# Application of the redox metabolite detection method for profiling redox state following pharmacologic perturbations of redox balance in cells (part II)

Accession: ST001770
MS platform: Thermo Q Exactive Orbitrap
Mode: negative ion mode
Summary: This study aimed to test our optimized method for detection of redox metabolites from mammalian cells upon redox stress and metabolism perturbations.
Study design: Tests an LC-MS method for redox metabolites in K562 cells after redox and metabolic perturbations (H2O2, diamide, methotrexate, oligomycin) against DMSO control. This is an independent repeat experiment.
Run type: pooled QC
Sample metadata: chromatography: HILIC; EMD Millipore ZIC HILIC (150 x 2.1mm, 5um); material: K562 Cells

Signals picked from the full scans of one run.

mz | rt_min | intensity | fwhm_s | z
689.027 | 5.95 | 5.9e4 | 9 | 1
119.035 | 5.95 | 4.9e4 | 15 | -
373.018 | 5.95 | 3.8e4 | 9 | -
298.047 | 5.95 | 3.5e4 | 11 | -
249.171 | 5.95 | 3.4e4 | 61 | -
227.130 | 5.95 | 3.4e4 | 7 | -
301.029 | 5.95 | 3.4e4 | 13 | -
240.013 | 5.95 | 3.3e4 | 17 | -
229.145 | 5.95 | 3.1e4 | 7 | -
358.021 | 5.95 | 3.0e4 | 8 | -
641.176 | 5.97 | 3.6e4 | 9 | -
280.057 | 5.97 | 3.2e4 | 9 | -
426.938 | 5.98 | 2.3e5 | 5 | -
229.987 | 5.98 | 2.2e5 | 4 | -
257.078 | 5.98 | 2.0e5 | 11 | -
452.067 | 5.98 | 1.5e5 | 11 | -
128.052 | 5.98 | 1.3e5 | 9 | -
247.994 | 5.98 | 1.1e5 | 10 | -
128.044 | 5.98 | 1.1e5 | 9 | -
268.044 | 5.98 | 8.9e4 | 10 | -
567.973 | 5.98 | 8.4e4 | 4 | 1
439.958 | 5.98 | 6.9e4 | 12 | 1
408.091 | 5.98 | 5.7e4 | 9 | -
350.976 | 5.98 | 5.7e4 | 7 | -
260.992 | 5.98 | 5.4e4 | 7 | -
490.148 | 5.98 | 5.4e4 | 11 | 1
446.060 | 5.98 | 5.2e4 | 8 | -
399.020 | 5.98 | 4.7e4 | 12 | -
223.134 | 5.98 | 4.7e4 | 8 | -
154.058 | 5.98 | 4.4e4 | 13 | -
99.045 | 5.98 | 4.3e4 | 79 | -
182.010 | 5.98 | 4.0e4 | 123 | -
303.975 | 5.98 | 3.7e4 | 9 | -
107.050 | 5.98 | 3.6e4 | 42 | -
597.083 | 5.98 | 3.3e4 | 9 | -
492.871 | 5.98 | 3.3e4 | 7 | -
342.045 | 5.98 | 3.0e4 | 7 | -
229.959 | 5.98 | 2.9e4 | 13 | -
327.997 | 5.98 | 2.7e4 | 9 | -
241.181 | 5.98 | 2.7e4 | 4 | -
603.092 | 6.00 | 3.7e4 | 10 | -
323.024 | 6.02 | 1.6e5 | 15 | 1
155.010 | 6.02 | 8.4e4 | 11 | -
111.020 | 6.02 | 7.5e4 | 17 | -
319.079 | 6.02 | 7.2e4 | 9 | -
302.001 | 6.02 | 6.5e4 | 12 | -
317.016 | 6.02 | 6.5e4 | 13 | -
651.092 | 6.02 | 6.0e4 | 15 | -
168.015 | 6.02 | 5.3e4 | 17 | -
317.007 | 6.02 | 5.2e4 | 5 | -
205.984 | 6.02 | 5.1e4 | 11 | -
146.025 | 6.02 | 4.5e4 | 17 | -
241.145 | 6.02 | 3.9e4 | 22 | -
335.963 | 6.02 | 3.6e4 | 7 | -
188.093 | 6.02 | 3.5e4 | 70 | -
132.930 | 6.02 | 3.4e4 | 50 | -
150.040 | 6.02 | 3.3e4 | 11 | -
244.986 | 6.02 | 3.2e4 | 9 | -
317.079 | 6.04 | 8.0e4 | 20 | -
474.049 | 6.04 | 3.4e4 | 10 | -
142.999 | 6.06 | 2.3e5 | 13 | -
255.982 | 6.06 | 2.0e5 | 12 | -
363.017 | 6.06 | 8.0e4 | 7 | -
354.108 | 6.06 | 7.1e4 | 9 | -
199.098 | 6.06 | 5.8e4 | 66 | -
156.941 | 6.06 | 5.0e4 | 11 | -
197.058 | 6.06 | 4.4e4 | 20 | -
249.965 | 6.06 | 4.0e4 | 9 | -
271.956 | 6.06 | 3.8e4 | 11 | -
376.090 | 6.06 | 3.6e4 | 8 | -
91.030 | 6.06 | 3.4e4 | 53 | -
194.083 | 6.06 | 3.2e4 | 18 | -
162.068 | 6.06 | 3.0e4 | 48 | -
299.069 | 6.08 | 5.8e4 | 9 | -
114.936 | 6.09 | 1.2e5 | 13 | -
122.036 | 6.09 | 8.9e4 | 140 | -
295.975 | 6.09 | 8.0e4 | 15 | -
214.120 | 6.09 | 6.9e4 | 17 | -
156.943 | 6.09 | 6.4e4 | 11 | -
148.052 | 6.09 | 4.6e4 | 9 | -
170.047 | 6.09 | 3.5e4 | 15 | -
91.040 | 6.09 | 3.3e4 | 37 | -
83.014 | 6.09 | 2.8e4 | 11 | -
289.957 | 6.09 | 2.7e4 | 11 | -
361.947 | 6.11 | 3.5e4 | 14 | -
259.977 | 6.13 | 1.6e5 | 4 | -
259.985 | 6.13 | 1.5e5 | 4 | -
426.938 | 6.13 | 1.3e5 | 4 | -
229.987 | 6.13 | 1.2e5 | 4 | -
225.065 | 6.13 | 1.1e5 | 14 | -
456.940 | 6.13 | 5.4e4 | 4 | -
339.061 | 6.13 | 4.2e4 | 11 | -
372.958 | 6.13 | 4.0e4 | 7 | -
265.057 | 6.13 | 3.9e4 | 12 | -
260.993 | 6.13 | 3.8e4 | 7 | -
308.982 | 6.13 | 3.7e4 | 4 | -
350.976 | 6.13 | 3.1e4 | 5 | -
452.096 | 6.13 | 3.1e4 | 13 | -
522.911 | 6.13 | 3.0e4 | 20 | -
140.072 | 6.13 | 2.7e4 | 20 | -
225.186 | 6.13 | 2.7e4 | 11 | -
90.971 | 6.17 | 1.5e5 | 102 | -
112.040 | 6.17 | 3.3e4 | 55 | -
128.997 | 6.17 | 2.8e4 | 20 | -
86.025 | 6.17 | 2.7e4 | 53 | -
83.025 | 6.20 | 4.8e4 | 46 | -
132.032 | 6.20 | 4.7e4 | 48 | -
136.041 | 6.20 | 3.9e4 | 26 | -
107.025 | 6.20 | 2.9e4 | 28 | -
135.057 | 6.20 | 2.8e4 | 9 | -
126.905 | 6.24 | 2.2e5 | 13 | -
116.960 | 6.24 | 5.9e4 | 96 | -
215.838 | 6.24 | 4.1e4 | 11 | -
187.073 | 6.24 | 3.9e4 | 9 | -
85.004 | 6.24 | 3.2e4 | 109 | -
143.035 | 6.24 | 3.0e4 | 15 | -
117.929 | 6.24 | 2.7e4 | 61 | -
194.906 | 6.28 | 5.3e4 | 50 | -
126.020 | 6.28 | 4.9e4 | 33 | -
183.103 | 6.28 | 4.2e4 | 162 | -
148.052 | 6.28 | 3.5e4 | 94 | -
112.004 | 6.28 | 3.0e4 | 37 | -
135.068 | 6.28 | 2.9e4 | 18 | -
184.063 | 6.28 | 2.8e4 | 9 | -
255.844 | 6.28 | 2.7e4 | 9 | -
144.030 | 6.31 | 5.8e4 | 20 | -
117.056 | 6.31 | 4.1e4 | 28 | -
208.986 | 6.31 | 3.1e4 | 11 | -
199.134 | 6.35 | 4.9e4 | 133 | -
242.221 | 6.35 | 3.0e4 | 20 | -
80.965 | 6.39 | 2.0e5 | 147 | -
156.943 | 6.39 | 1.2e5 | 24 | -
121.051 | 6.39 | 9.3e4 | 13 | -
168.028 | 6.39 | 6.3e4 | 13 | -
127.077 | 6.39 | 4.5e4 | 157 | -
208.021 | 6.39 | 4.1e4 | 11 | -
273.992 | 6.39 | 3.9e4 | 6 | -
134.036 | 6.39 | 3.5e4 | 63 | -
213.143 | 6.39 | 3.2e4 | 15 | -
116.035 | 6.42 | 1.0e5 | 15 | -
338.074 | 6.42 | 9.1e4 | 11 | -
74.025 | 6.42 | 4.8e4 | 18 | -
125.900 | 6.42 | 4.1e4 | 15 | -
250.037 | 6.42 | 3.9e4 | 34 | -
231.024 | 6.42 | 3.7e4 | 12 | -
103.040 | 6.42 | 2.8e4 | 20 | -
93.019 | 6.42 | 2.6e4 | 22 | -
137.036 | 6.46 | 1.0e5 | 181 | -
272.019 | 6.46 | 5.4e4 | 78 | -
123.057 | 6.46 | 4.0e4 | 83 | -
132.057 | 6.46 | 3.9e4 | 101 | -
197.058 | 6.46 | 3.5e4 | 85 | -
163.113 | 6.46 | 3.2e4 | 48 | -
176.047 | 6.46 | 2.7e4 | 13 | -
203.068 | 6.50 | 7.5e4 | 15 | -
166.958 | 6.50 | 5.7e4 | 74 | -
119.035 | 6.50 | 5.0e4 | 28 | -
152.981 | 6.50 | 2.9e4 | 22 | -
221.082 | 6.50 | 2.8e4 | 17 | -
312.012 | 6.53 | 1.1e5 | 60 | -
114.936 | 6.53 | 8.1e4 | 9 | -
124.992 | 6.53 | 6.9e4 | 13 | -
184.938 | 6.53 | 4.1e4 | 55 | -
236.105 | 6.53 | 3.0e4 | 50 | -
140.978 | 6.57 | 9.9e4 | 127 | -
172.958 | 6.57 | 6.1e4 | 123 | -
400.869 | 6.57 | 4.2e4 | 58 | -
172.143 | 6.57 | 3.6e4 | 42 | -
184.968 | 6.57 | 3.6e4 | 98 | -
172.971 | 6.57 | 3.0e4 | 107 | -
170.083 | 6.57 | 3.0e4 | 44 | -
350.871 | 6.59 | 3.2e4 | 22 | -
204.914 | 6.60 | 1.1e5 | 105 | -
244.906 | 6.60 | 7.0e4 | 70 | -
125.900 | 6.60 | 5.4e4 | 20 | -
150.067 | 6.60 | 4.2e4 | 85 | -
166.016 | 6.60 | 3.2e4 | 55 | -
140.072 | 6.60 | 2.9e4 | 42 | -
154.015 | 6.60 | 2.8e4 | 15 | -
111.009 | 6.64 | 1.8e5 | 48 | -
290.030 | 6.64 | 4.7e4 | 45 | -
310.878 | 6.64 | 4.3e4 | 54 | -
146.082 | 6.64 | 4.2e4 | 13 | -
155.046 | 6.64 | 3.7e4 | 11 | -
394.852 | 6.64 | 3.3e4 | 32 | -
254.919 | 6.64 | 3.0e4 | 43 | -
162.960 | 6.68 | 1.2e5 | 127 | -
153.092 | 6.68 | 3.8e4 | 50 | -
246.062 | 6.70 | 1.6e5 | 23 | 1
107.934 | 6.71 | 3.5e4 | 46 | -
259.130 | 6.71 | 3.1e4 | 13 | -
116.080 | 6.71 | 3.0e4 | 57 | -
112.999 | 6.71 | 2.7e4 | 11 | -
99.009 | 6.75 | 1.6e5 | 98 | -
206.047 | 6.75 | 1.5e5 | 123 | -
377.984 | 6.75 | 5.2e4 | 66 | -
159.067 | 6.75 | 5.1e4 | 175 | -
201.114 | 6.75 | 4.4e4 | 136 | -
113.036 | 6.75 | 4.3e4 | 37 | -
138.942 | 6.75 | 4.3e4 | 72 | -
83.014 | 6.75 | 4.3e4 | 33 | -
173.119 | 6.75 | 2.9e4 | 55 | -
111.045 | 6.75 | 2.9e4 | 39 | -
159.031 | 6.75 | 2.8e4 | 11 | -
312.915 | 6.75 | 2.8e4 | 62 | -
180.034 | 6.79 | 6.8e4 | 15 | -
121.052 | 6.79 | 3.9e4 | 94 | -
173.046 | 6.79 | 3.0e4 | 39 | -
156.943 | 6.82 | 1.3e5 | 13 | -
417.976 | 6.82 | 3.4e4 | 23 | -
258.985 | 6.82 | 3.1e4 | 9 | -
194.082 | 6.86 | 3.2e4 | 74 | -
334.897 | 6.90 | 8.2e4 | 62 | -
114.936 | 6.90 | 5.8e4 | 7 | -
122.086 | 6.90 | 4.7e4 | 13 | -
169.124 | 6.90 | 4.1e4 | 125 | -
294.904 | 6.93 | 1.2e5 | 62 | -
75.045 | 6.93 | 4.6e4 | 138 | -
112.052 | 6.93 | 3.8e4 | 48 | -
159.103 | 6.93 | 3.5e4 | 68 | -
165.997 | 6.93 | 3.0e4 | 85 | -
125.025 | 6.93 | 2.7e4 | 15 | -
213.002 | 6.97 | 4.1e4 | 26 | -
90.971 | 7.01 | 2.1e5 | 79 | -
206.950 | 7.01 | 1.0e5 | 105 | -
187.098 | 7.01 | 9.2e4 | 264 | -
194.991 | 7.01 | 6.1e4 | 109 | -
125.900 | 7.01 | 3.3e4 | 13 | -
156.943 | 7.04 | 1.5e5 | 9 | -
306.986 | 7.04 | 1.3e5 | 4 | -
94.993 | 7.04 | 1.1e5 | 275 | -
262.908 | 7.04 | 5.5e4 | 56 | -
114.936 | 7.04 | 5.4e4 | 9 | -
328.880 | 7.04 | 5.3e4 | 55 | -
250.948 | 7.04 | 4.6e4 | 14 | -
120.972 | 7.04 | 4.0e4 | 136 | -
158.944 | 7.04 | 3.9e4 | 63 | -
258.985 | 7.04 | 3.4e4 | 11 | -
431.031 | 7.04 | 3.0e4 | 22 | -
210.986 | 7.04 | 2.9e4 | 57 | -
112.999 | 7.04 | 2.7e4 | 31 | -
246.930 | 7.08 | 6.0e4 | 52 | -
127.040 | 7.08 | 3.2e4 | 46 | -
103.040 | 7.08 | 2.9e4 | 28 | -
289.029 | 7.10 | 8.8e4 | 17 | -
242.028 | 7.10 | 7.5e4 | 16 | 1
151.051 | 7.12 | 3.4e4 | 33 | -
784.156 | 7.12 | 3.3e4 | 13 | -
86.025 | 7.12 | 3.0e4 | 17 | -
258.945 | 7.12 | 2.7e4 | 42 | -
290.945 | 7.15 | 6.6e4 | 21 | -
125.900 | 7.15 | 5.6e4 | 11 | -
100.004 | 7.15 | 3.7e4 | 20 | -
175.063 | 7.15 | 3.2e4 | 59 | -
163.909 | 7.15 | 3.1e4 | 24 | -
144.030 | 7.15 | 3.0e4 | 31 | -
319.968 | 7.19 | 5.4e4 | 13 | -
365.978 | 7.19 | 3.9e4 | 11 | -
224.916 | 7.19 | 3.3e4 | 6 | -
172.047 | 7.19 | 3.1e4 | 11 | -
215.093 | 7.19 | 2.9e4 | 42 | -
167.024 | 7.19 | 2.7e4 | 13 | -
199.034 | 7.19 | 2.7e4 | 13 | -
325.985 | 7.21 | 5.1e4 | 12 | -
278.011 | 7.21 | 3.5e4 | 11 | -
236.005 | 7.22 | 1.5e5 | 16 | -
251.101 | 7.22 | 1.1e5 | 12 | -
112.040 | 7.22 | 3.0e4 | 72 | -
221.155 | 7.22 | 2.8e4 | 15 | -
425.933 | 7.22 | 2.7e4 | 14 | -
573.117 | 7.24 | 4.3e4 | 14 | 1
260.013 | 7.24 | 4.1e4 | 10 | -
359.961 | 7.24 | 3.7e4 | 15 | -
253.996 | 7.24 | 3.2e4 | 11 | -
236.125 | 7.26 | 4.7e4 | 22 | -
120.070 | 7.26 | 4.2e4 | 11 | -
318.004 | 7.26 | 2.8e4 | 10 | -
113.036 | 7.26 | 2.7e4 | 22 | -
111.009 | 7.30 | 2.0e5 | 66 | -
114.936 | 7.30 | 1.2e5 | 15 | -
132.032 | 7.30 | 4.2e4 | 22 | -
166.016 | 7.30 | 2.8e4 | 37 | -
348.964 | 7.32 | 8.6e4 | 16 | -
168.078 | 7.33 | 4.3e4 | 20 | -
137.987 | 7.33 | 3.7e4 | 112 | -
189.078 | 7.33 | 3.5e4 | 125 | -
146.047 | 7.33 | 3.0e4 | 11 | -
170.083 | 7.33 | 2.7e4 | 28 | -
261.062 | 7.37 | 1.5e5 | 17 | 1
391.155 | 7.37 | 6.6e4 | 10 | -
383.123 | 7.37 | 5.1e4 | 10 | -
429.153 | 7.37 | 4.6e4 | 26 | -
301.996 | 7.37 | 4.2e4 | 13 | -
405.105 | 7.37 | 3.9e4 | 11 | -
186.087 | 7.37 | 3.7e4 | 13 | -
218.023 | 7.37 | 3.2e4 | 9 | -
163.040 | 7.37 | 3.0e4 | 26 | -
260.039 | 7.37 | 2.6e4 | 15 | -
413.137 | 7.39 | 2.9e4 | 13 | -
156.943 | 7.41 | 1.3e5 | 15 | -
308.013 | 7.41 | 1.3e5 | 16 | -
190.094 | 7.41 | 7.7e4 | 15 | -
413.978 | 7.41 | 5.5e4 | 12 | -
354.084 | 7.41 | 4.5e4 | 11 | -
212.076 | 7.41 | 4.0e4 | 39 | -
372.095 | 7.41 | 2.8e4 | 15 | -
300.026 | 7.41 | 2.7e4 | 12 | -
348.006 | 7.43 | 7.5e4 | 16 | -
341.989 | 7.44 | 4.5e4 | 11 | -
236.024 | 7.44 | 3.9e4 | 12 | -
174.013 | 7.44 | 3.4e4 | 37 | -
391.093 | 7.44 | 3.1e4 | 15 | -
326.011 | 7.44 | 3.1e4 | 9 | -
163.025 | 7.44 | 2.8e4 | 28 | -
142.999 | 7.48 | 2.1e5 | 44 | -
149.046 | 7.48 | 8.6e4 | 13 | -
149.097 | 7.48 | 4.0e4 | 153 | -
279.036 | 7.48 | 3.7e4 | 4 | -
125.900 | 7.48 | 3.2e4 | 11 | -
169.087 | 7.55 | 4.8e4 | 153 | -
149.010 | 7.55 | 3.0e4 | 13 | -
215.057 | 7.55 | 2.6e4 | 13 | -
262.908 | 7.59 | 6.1e4 | 25 | -
310.878 | 7.59 | 2.9e4 | 26 | -
111.045 | 7.59 | 2.6e4 | 55 | -
156.943 | 7.63 | 1.6e5 | 15 | -
180.958 | 7.63 | 6.5e4 | 125 | -
140.966 | 7.63 | 5.6e4 | 116 | -
255.019 | 7.63 | 3.6e4 | 14 | -
172.143 | 7.63 | 3.5e4 | 52 | -
166.041 | 7.63 | 2.6e4 | 22 | -
347.026 | 7.66 | 1.2e5 | 66 | -
259.005 | 7.66 | 3.6e4 | 12 | -
121.041 | 7.66 | 2.8e4 | 15 | -
112.999 | 7.66 | 2.7e4 | 18 | -
82.030 | 7.70 | 2.7e4 | 18 | -
257.982 | 7.74 | 1.7e5 | 4 | 1
131.036 | 7.74 | 1.2e5 | 9 | -
114.936 | 7.74 | 9.4e4 | 28 | -
130.015 | 7.74 | 8.6e4 | 39 | -
125.900 | 7.74 | 6.0e4 | 33 | -
328.926 | 7.74 | 4.6e4 | 56 | -
328.880 | 7.74 | 4.3e4 | 47 | -
400.869 | 7.74 | 3.0e4 | 20 | -
184.063 | 7.74 | 2.9e4 | 35 | -
146.047 | 7.74 | 2.8e4 | 11 | -
246.930 | 7.77 | 7.0e4 | 23 | -
174.017 | 7.77 | 3.2e4 | 98 | -
403.556 | 7.79 | 4.9e4 | 15 | -
117.929 | 7.81 | 2.9e4 | 24 | -
126.020 | 7.81 | 2.8e4 | 70 | -
213.002 | 7.81 | 2.8e4 | 26 | -
111.009 | 7.84 | 2.0e5 | 7 | -
156.943 | 7.84 | 1.5e5 | 15 | -
173.093 | 7.84 | 8.0e4 | 15 | -
119.035 | 7.84 | 4.4e4 | 24 | -
808.124 | 7.84 | 4.2e4 | 13 | -
150.002 | 7.84 | 3.4e4 | 26 | -
254.698 | 7.84 | 3.1e4 | 6 | -
322.083 | 7.84 | 2.8e4 | 10 | -
100.004 | 7.84 | 2.7e4 | 35 | -
242.052 | 7.86 | 7.3e4 | 22 | -
367.106 | 7.88 | 2.2e5 | 11 | 1
179.056 | 7.88 | 2.0e5 | 18 | -
215.033 | 7.88 | 1.6e5 | 15 | -
153.017 | 7.88 | 1.2e5 | 18 | -
161.046 | 7.88 | 1.0e5 | 22 | -
323.080 | 7.88 | 8.5e4 | 9 | -
315.094 | 7.88 | 8.3e4 | 11 | -
143.035 | 7.88 | 8.3e4 | 20 | -
365.993 | 7.88 | 5.1e4 | 22 | 1
217.030 | 7.88 | 5.0e4 | 15 | -
383.048 | 7.88 | 4.7e4 | 60 | -
125.025 | 7.88 | 4.5e4 | 37 | -
345.068 | 7.88 | 3.3e4 | 7 | -
417.189 | 7.88 | 2.9e4 | 11 | -
212.069 | 7.88 | 2.7e4 | 11 | -
283.030 | 7.90 | 2.6e4 | 16 | -
113.024 | 7.92 | 2.0e5 | 15 | -
111.020 | 7.92 | 1.3e5 | 13 | -
112.986 | 7.92 | 7.1e4 | 39 | -
353.073 | 7.92 | 5.2e4 | 14 | -
366.110 | 7.92 | 5.1e4 | 12 | -
172.977 | 7.92 | 4.8e4 | 18 | -
96.989 | 7.92 | 4.1e4 | 79 | -
365.037 | 7.92 | 4.0e4 | 34 | -
290.088 | 7.92 | 3.8e4 | 14 | -
346.929 | 7.92 | 2.8e4 | 14 | -
139.001 | 7.95 | 5.7e4 | 24 | -
102.020 | 7.95 | 4.8e4 | 109 | -
164.039 | 7.95 | 4.7e4 | 13 | -
306.936 | 7.95 | 3.3e4 | 12 | -
173.119 | 7.95 | 3.2e4 | 9 | -
258.945 | 7.95 | 3.1e4 | 20 | -
288.887 | 7.95 | 2.6e4 | 5 | -
343.089 | 7.99 | 4.8e4 | 8 | -
133.014 | 7.99 | 3.2e4 | 15 | -
107.036 | 8.03 | 1.4e5 | 72 | -
131.037 | 8.03 | 1.0e5 | 15 | -
163.908 | 8.03 | 4.4e4 | 28 | -
